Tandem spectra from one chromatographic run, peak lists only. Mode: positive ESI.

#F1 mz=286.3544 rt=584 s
**> 10 %** 119.0859 127.1653 128.1525 130.0701 135.0469 155.1783 184.0043 217.1222 220.9321 231.1817 233.9010 244.1342 249.8958 263.9177 267.0372 268.2958 268.9497 269.7827 284.2909 284.3315

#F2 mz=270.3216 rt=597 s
**> 10 %** 95.0852 98.0994 120.8957 125.1337 127.0355 134.9964 139.9809 140.1080 145.1012 156.1099 158.9593 172.1689 189.9948 203.0730 214.9173 224.1615 242.1673 244.8693 250.9611 268.1905 270.3207

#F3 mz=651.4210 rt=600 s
**> 10 %** 226.9478 406.1236 447.8985 455.3137 485.2255 485.2849 491.2437 502.2175 514.8015 533.2220 550.2963 559.2686 560.2616 561.2881 578.2821 579.2935 587.2585 588.2645 605.2551 606.2789 633.3024 634.3008

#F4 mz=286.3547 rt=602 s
**≤ 10 %** 80.8843 107.9647 113.1288 127.9001 130.1654 135.0537 175.0634 201.9932 212.9254 216.9139 236.9086 244.8678 247.1441 253.9865 268.2976 269.1976
**> 10 %** 95.0849 216.2080 220.9366 245.8786 284.2468 284.2931

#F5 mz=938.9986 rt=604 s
**≤ 10 %** 147.9169 158.9636 288.7678 308.8809 327.1825 333.0985 369.8991 430.9119 466.1357 469.5344 495.3010 496.2997 498.9018 566.8196 643.2733 676.7247 850.5708 852.3536
**> 10 %** 226.9475 466.5329 467.5380 468.5403

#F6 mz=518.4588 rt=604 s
**> 10 %** 204.9172 222.9794 243.9476 246.8596 249.0679 251.9386 252.8793 253.8820 305.1284 310.8884 314.8469 334.0327 361.1934 362.9199 385.8922 417.2492 418.2618 473.3127 474.3170 475.3169 515.3610 516.4979

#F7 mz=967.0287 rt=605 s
**≤ 10 %** 158.9597 225.0462 226.9517 320.8517 362.9185 492.5663 497.3044 497.5662 543.1937 677.5624 721.8953 756.9563 830.8455 863.2347 865.1420 877.6852 964.8782
**> 10 %** 494.5630 495.2960 495.5672 496.3004 496.5735

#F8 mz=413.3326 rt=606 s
**≤ 10 %** 99.1187 108.0225 110.1053 113.1244 146.1814 170.9975 172.1080 183.0360 193.1922 348.6845 368.3727 369.9405
**> 10 %** 109.0997 144.1217 194.9333 301.1379 302.1421 371.1654 410.4729 410.7295 411.3126 411.4722

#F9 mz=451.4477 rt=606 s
**> 10 %** 167.8062 187.7892 189.0103 252.8637 291.2550 342.3327 362.9496 381.2956 382.8286 385.2701 386.1770 413.2682 414.2664 437.1282 449.1815 449.2932

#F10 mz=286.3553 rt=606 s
**> 10 %** 162.0378 182.1324 207.1365 221.0455 221.9993 226.0326 244.0591 260.0740 262.0678 284.2932

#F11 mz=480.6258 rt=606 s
**> 10 %** 169.1004 217.1071 256.2652 256.3101 282.1598 288.9228 357.1378 413.2624 414.2704 414.4243 417.8021 427.4702 441.3075 442.3073 477.3333 478.7662

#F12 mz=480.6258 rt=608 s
**> 10 %** 178.0090 226.9484 228.2193 256.2981 257.3060 276.9270 301.1435 319.8402 336.6526 348.8965 367.9414 381.1950 394.2759 412.2961 413.2625 435.9890 441.2952 464.4436 477.3783 478.5251

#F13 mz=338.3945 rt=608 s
**> 10 %** 92.8891 97.1001 100.0715 114.0887 122.1017 157.1803 184.1655 184.8832 185.1125 195.1836 205.2019 219.2090 241.2318 254.2465 268.2708 275.0709 279.3122 303.2985 304.3071 305.3075 321.3125 322.3145

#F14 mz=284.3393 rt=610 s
**> 10 %** 101.9045 109.0994 114.0731 138.1315 147.9584 161.0319 169.1892 177.0763 179.1667 204.1863 216.9234 218.8329 229.8014 242.0527 245.2026 247.2451 256.8724 263.8963 265.2587 266.2806 272.2472 282.2773

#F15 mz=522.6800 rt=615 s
**> 10 %** 88.0330 144.9818 145.9251 184.8867 216.9123 218.9160 226.9418 249.9224 252.8777 270.3131 289.9325 320.8632 345.9831 422.0222 425.2338 456.1037 472.9306 475.3184 481.3042 520.3572 520.5710 520.6324

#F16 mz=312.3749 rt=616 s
**> 10 %** 47.0113 64.9648 102.0997 130.1229 142.1178 163.9088 171.0038 174.9352 175.0589 211.0748 253.0086 277.2122 283.1185 309.1306

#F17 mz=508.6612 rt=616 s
**> 10 %** 197.0716 205.0549 207.0919 226.9510 242.2884 243.9393 263.1660 284.2896 284.9805 306.8991 332.6896 368.3826 413.2608 462.9719 466.9458 468.8917 471.7819 492.5475 506.5546

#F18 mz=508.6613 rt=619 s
**> 10 %** 188.9452 214.8614 226.9447 243.9354 256.2648 256.2996 270.3131 284.2942 288.9203 306.8860 308.8987 347.7867 351.8440 369.8229 374.8923 453.7885 471.8167 492.5504 497.7471 506.3626 506.5527 508.6649

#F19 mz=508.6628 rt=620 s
**> 10 %** 173.0133 211.9919 226.9489 231.0308 240.2538 256.2589 256.2919 265.1904 284.2970 306.8920 313.1883 340.3558 343.1372 352.3859 371.1626 415.7924 417.2303 418.2473 441.2883 456.8376 498.7161 507.1561

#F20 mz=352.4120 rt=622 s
**> 10 %** 100.0721 158.9593 189.0678 208.2207 226.9522 239.0174 240.9104 306.9038 314.1879 338.3417 350.1876 350.2658

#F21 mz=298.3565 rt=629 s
**> 10 %** 97.9139 101.0042 158.8418 158.9563 160.9636 176.2004 182.0764 184.8875 186.8772 215.8836 252.8670 254.9393 258.2804 258.8821 259.2793 269.9691 279.2263 280.3015 296.1751

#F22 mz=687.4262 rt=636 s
**> 10 %** 137.0596 140.0936 191.0767 204.1545 226.9498 295.0415 329.3318 352.8040 390.8579 404.8988 472.9152 483.2103 509.1856 527.2061 528.2108 539.2205 542.2335 627.6559 642.2788 643.0616 643.2919 685.4361

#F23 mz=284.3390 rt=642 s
**> 10 %** 95.0853 98.0916 109.1243 170.2109 204.9750 216.9230 218.9126 238.0536 240.7666 259.8253 261.8889 266.2842 268.2949 269.3131

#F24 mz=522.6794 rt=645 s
**> 10 %** 117.0899 184.8867 193.0768 201.7619 203.9104 216.9301 226.9459 252.8765 270.3105 288.7888 318.8719 320.8607 370.3442 384.1163 388.8534 411.2073 463.8622 470.4954 516.4810 519.5720 520.4620 520.5804

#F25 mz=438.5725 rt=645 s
**> 10 %** 143.0848 180.9613 214.2524 226.8721 226.9501 242.2834 269.3095 352.3711 362.3372 371.1719 373.0070 415.2531 421.0238 435.3468 436.9095

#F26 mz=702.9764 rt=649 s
**≤ 10 %** 160.9668 235.1246 288.2794 369.3887 394.8641 429.9379 500.9084 502.9183 541.2101 634.8685 656.2833 699.4937 702.9795
**> 10 %** 158.9623 226.9492 294.9399 362.9281 430.9163 431.9198 498.9033 566.8917 701.3360

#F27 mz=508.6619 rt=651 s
**> 10 %** 156.9844 226.9466 226.9749 252.0286 256.2982 270.3186 284.3004 299.9243 306.8887 308.8967 323.9704 334.8099 381.2211 413.4072 441.3444 441.8881 442.8634 464.4083 481.8275 492.5473 505.5503 506.5746

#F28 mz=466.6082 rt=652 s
**> 10 %** 128.9991 158.9623 211.8588 214.2508 226.9487 228.9635 242.2801 267.1128 271.3187 272.3130 284.1941 297.2307 299.7063 300.2647 317.3266 344.7432 362.9247 400.8053 401.0005 453.4159 463.7810 464.2269

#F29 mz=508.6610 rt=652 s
**> 10 %** 184.8859 192.8060 197.0378 206.1619 214.2088 215.0048 226.9507 252.8730 256.3049 257.2630 271.2663 306.8975 318.2171 322.8635 368.3325 437.2510 442.8496 456.9359 466.5453 469.3265 505.5131 506.5652

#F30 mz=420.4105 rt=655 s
**> 10 %** 84.0213 114.0874 122.0525 158.9667 172.1628 185.0094 216.9254 221.0585 226.9460 280.3140 284.8170 301.9657 360.3238 362.7106 362.9267 363.3438 376.8904 378.3440 405.4544 417.4277 418.2619

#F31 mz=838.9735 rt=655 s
**≤ 10 %** 135.0003 195.9181 267.2805 268.9523 329.2369 363.0897 363.9223 367.7769 438.9649 449.1391 498.8960 504.7812 562.1230 762.7823
**> 10 %** 158.9613 226.9480 294.9313 430.9064 566.8917 634.8632 702.8629 770.8354

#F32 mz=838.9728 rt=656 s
**≤ 10 %** 160.9679 200.9503 214.9015 362.9213 448.8059 452.7906 498.8951 515.1044 566.7519 567.8990 624.0890 692.7264 746.7761 770.8476 833.8077
**> 10 %** 158.9653 226.9495 227.9556 430.9124 566.8868 634.8676 702.8625

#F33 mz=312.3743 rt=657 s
**> 10 %** 223.1245 243.9408 302.2701

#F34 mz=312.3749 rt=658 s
**> 10 %** 77.9263 92.0663 106.9457 152.1341 156.9414 157.0808 174.9398 180.1426 226.9543 236.1283 237.1937 242.9266 243.9384 265.2126 269.0640 273.1372 285.1672 310.1272 310.3079

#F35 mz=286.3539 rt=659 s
**> 10 %** 57.0245 148.8092 158.9698 176.8589 210.8718 218.1207 220.8687 240.2227 243.8858 245.1088 268.2974 275.7752 283.1947 284.2947

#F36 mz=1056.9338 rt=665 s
**> 10 %** 193.1602 207.0605 226.9545 252.8757 269.0749 305.0954 362.9259 370.1611 377.1219 384.1483 395.1292 422.2548 423.1755 433.1827 434.1774 451.1944 676.7225 787.8707 864.7846 945.6530 977.8732 1054.7528

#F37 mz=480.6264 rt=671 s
**> 10 %** 146.1195 184.1235 184.8869 228.2262 237.1575 242.2943 270.3262 314.2954 342.9900 367.2980 384.9282 416.9786 442.2940 471.5149 478.3289 478.4723 478.5285

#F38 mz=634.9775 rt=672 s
**≤ 10 %** 277.7871 284.2931 294.9208 311.3018 466.5426 492.5548 569.9306 620.4199
**> 10 %** 91.0054 156.9780 158.9620 218.9170 226.9500 301.2259 320.0427 362.9241 430.9108 566.9082 600.7590 631.5039 631.9291 633.4346

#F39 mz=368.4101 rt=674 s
**≤ 10 %** 101.0580 144.1001 151.1436 180.1796 184.8883 209.1953 232.9031 252.8702 269.2886 284.3168 298.3041 299.3121 308.3291 312.3146 314.3336 321.1012 366.1398
**> 10 %** 282.3130 283.3147 309.3380 326.3385 327.3398

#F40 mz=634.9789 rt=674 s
**≤ 10 %** 132.9845 323.9176 363.9155 460.8046 461.3901 483.2444 566.9091
**> 10 %** 54.9116 158.9621 212.0142 226.9494 229.9210 235.1378 294.9423 351.7534 362.9238 430.9145 432.9040 498.9002 592.7715 613.1891 633.4215

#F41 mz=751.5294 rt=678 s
**≤ 10 %** 223.0917 319.0536 339.2021 358.2326 362.9219 420.0665 446.8900 498.8958 521.2201 618.9731 631.4587 695.3580
**> 10 %** 158.9591 226.9520 430.9043 693.3575 709.3790 710.3822 711.3752 712.3750 713.3702 749.5003

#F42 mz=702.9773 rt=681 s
**≤ 10 %** 147.1148 273.9435 345.1597 363.9313 431.9291 432.9134 499.9033 634.8641 635.8884 660.5244 698.9969 699.9794 700.4858 700.6079 701.4323
**> 10 %** 158.9610 226.9501 362.9265 430.9125 498.9014 566.8837 567.9056

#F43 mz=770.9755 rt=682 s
**≤ 10 %** 161.0092 190.9628 201.0104 235.1848 237.1895 244.7346 405.0214 417.1151 432.0345 432.2431 433.4026 529.2646 635.0414
**> 10 %** 159.0011 227.0058 228.0083 229.0101 363.0137 431.0183 499.0259 567.0390 703.0358

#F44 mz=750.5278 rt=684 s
**≤ 10 %** 227.0060 693.5254 713.5726
**> 10 %** 709.5579 710.5619 711.5585 712.5613

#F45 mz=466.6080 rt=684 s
**> 10 %** 162.9824 179.9449 227.0087 229.0175 263.2021 266.0335 334.6810 356.0631 357.3601 385.3992 405.4774 424.3128 431.0224 440.0406 443.8023 463.9737

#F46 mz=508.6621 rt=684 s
**> 10 %** 141.0090 218.9787 227.0038 235.0236 236.1846 251.8726 260.9465 306.9852 310.9843 314.1409 334.2296 440.2410 453.9019 456.9518 467.4470 470.4531 474.9495 502.2475 504.0423 505.5628 505.6669 506.6844

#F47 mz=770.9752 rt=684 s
**≤ 10 %** 251.1970 298.0258 352.9189 362.7948 366.9975 448.0181 474.0389 474.1878 569.0403 613.9317 640.8378 768.6469
**> 10 %** 159.0021 160.0034 207.8313 227.0076 295.0150 363.0165 431.0219 499.0265 567.0345 635.0364

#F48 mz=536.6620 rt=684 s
**> 10 %** 136.1448 149.1696 184.9347 188.1453 199.0591 201.0015 217.2121 240.7954 266.0223 327.2938 336.8804 344.8992 415.9086 453.8983 468.2151 495.4412 517.5649 520.7131 531.7393 533.4605 533.9612 534.7123

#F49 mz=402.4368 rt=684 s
**> 10 %** 105.0951 117.1019 123.1245 132.1176 133.1125 150.1283 165.1111 239.1119 295.2938 400.1044 400.3164 400.4839

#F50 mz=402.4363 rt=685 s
**> 10 %** 105.0661 108.0886 132.0751 132.1160 133.0992 133.9824 134.0930 147.1043 150.0895 155.1060 158.9642 198.1389 287.1526 326.2607 356.0363 374.3631 400.2214

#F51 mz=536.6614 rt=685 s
**> 10 %** 196.9808 253.0321 264.2759 284.2905 285.2958 371.1661 434.8870 436.4747 438.5062 453.7769 465.7735 469.3238 480.2737 503.3065 521.8429 533.3197 533.3995 533.5696 534.3132 534.4067 534.4481 534.5171

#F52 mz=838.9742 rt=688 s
**≤ 10 %** 176.9678 294.9324 294.9614 410.3323 431.9094 699.4987 701.0629 703.9378 704.8699 754.7986 805.5569
**> 10 %** 158.9625 226.9499 227.9573 362.9238 430.9099 498.9014 566.8904 567.8923 634.8821 702.8635 770.8608

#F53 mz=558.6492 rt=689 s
**> 10 %** 200.9593 216.9203 218.9265 226.9489 243.9414 294.9395 330.8647 352.8953 354.8703 354.8961 362.9180 421.8849 422.2447 422.9039 445.1440 488.7913 504.5320 519.6325 555.3311 555.8398 556.3259 556.5371

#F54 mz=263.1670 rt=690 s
**> 10 %** 66.0583 180.9855 190.9803 200.2011 239.1132 261.0224 261.1297 261.1830

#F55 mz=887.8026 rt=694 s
**> 10 %** 70.9777 171.1528 227.0069 303.0222 333.2731 337.3261 363.0168 365.2218 418.3923 461.0027 481.6706 492.5742 494.6913 652.0471 663.5620 677.8688 775.7305 776.7290 806.5257 871.8435 883.6850 885.8934

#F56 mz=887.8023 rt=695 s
**> 10 %** 176.9796 201.0094 227.0045 243.9960 295.0157 325.1035 352.9812 356.2049 363.0198 431.0216 432.0165 475.5080 495.6797 517.1109 584.0264 635.0244 647.3070 648.5991 663.5607 704.0584 775.7195 884.8128

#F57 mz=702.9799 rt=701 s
**≤ 10 %** 136.0734 147.1143 230.9335 243.1680 273.0910 289.0966 343.1476 404.1483 431.9125 699.9795 700.6445
**> 10 %** 158.9630 226.9500 345.1611 362.9290 401.2241 430.9112 432.9125 498.8982 566.8893 634.8762 698.9938

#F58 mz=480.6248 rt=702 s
**> 10 %** 89.0626 109.0970 158.9623 228.2318 228.2559 242.2846 243.9385 245.0713 256.2909 310.9133 343.1295 349.2952 352.4267 352.6658 404.3345 408.4630 415.0132 447.0679 467.1766 477.4969 478.5412

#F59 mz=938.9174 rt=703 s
**> 10 %** 153.0536 226.9513 227.9574 243.9541 294.9432 354.8932 362.9242 430.9088 434.8770 500.8869 558.8690 566.8920 634.8915 659.2726 666.8111 683.3374 720.4897 746.5797 770.8550 869.6051 932.7404 936.5620

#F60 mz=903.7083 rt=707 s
**> 10 %** 106.9782 159.0017 202.1818 227.0050 228.0128 257.0180 363.0122 431.0189 464.4001 499.0238 538.3849 567.0302 609.4366 635.0305 644.6696 703.0396 771.0349 814.0007 839.0266 901.7301 901.8917 901.9599

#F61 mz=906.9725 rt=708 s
**≤ 10 %** 219.7426 227.9758 511.2997 515.2224 533.1843 607.2570 770.9083 903.5573
**> 10 %** 158.9623 226.9490 294.9416 362.9246 430.9102 430.9743 566.8993 634.8715 635.8886 702.8641 770.8489 771.8647 838.8380 885.5568

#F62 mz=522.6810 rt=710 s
**> 10 %** 158.9642 186.8820 191.1449 214.2164 216.9691 270.3152 271.3136 282.3121 284.3013 294.9482 304.8221 329.3416 371.8337 456.0957 464.5220 467.2997 480.0601 484.2861 519.8491 520.5791 520.8290 520.8842

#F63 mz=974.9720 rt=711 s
**> 10 %** 158.9633 163.1212 226.9478 228.9540 290.1145 294.9350 351.1033 362.9234 430.9093 498.9077 553.4036 566.8848 634.8729 702.8552 770.8427 838.8362 862.5700 906.8362 913.6541 914.6755 949.5450 972.7350

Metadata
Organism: Cyanobacteria
Instrument: maXis
Preparation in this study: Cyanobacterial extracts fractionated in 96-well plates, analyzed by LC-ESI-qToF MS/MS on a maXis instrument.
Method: LC-ESI-qToF MS/MS, maXis
Study: Cyanobacteria
MassIVE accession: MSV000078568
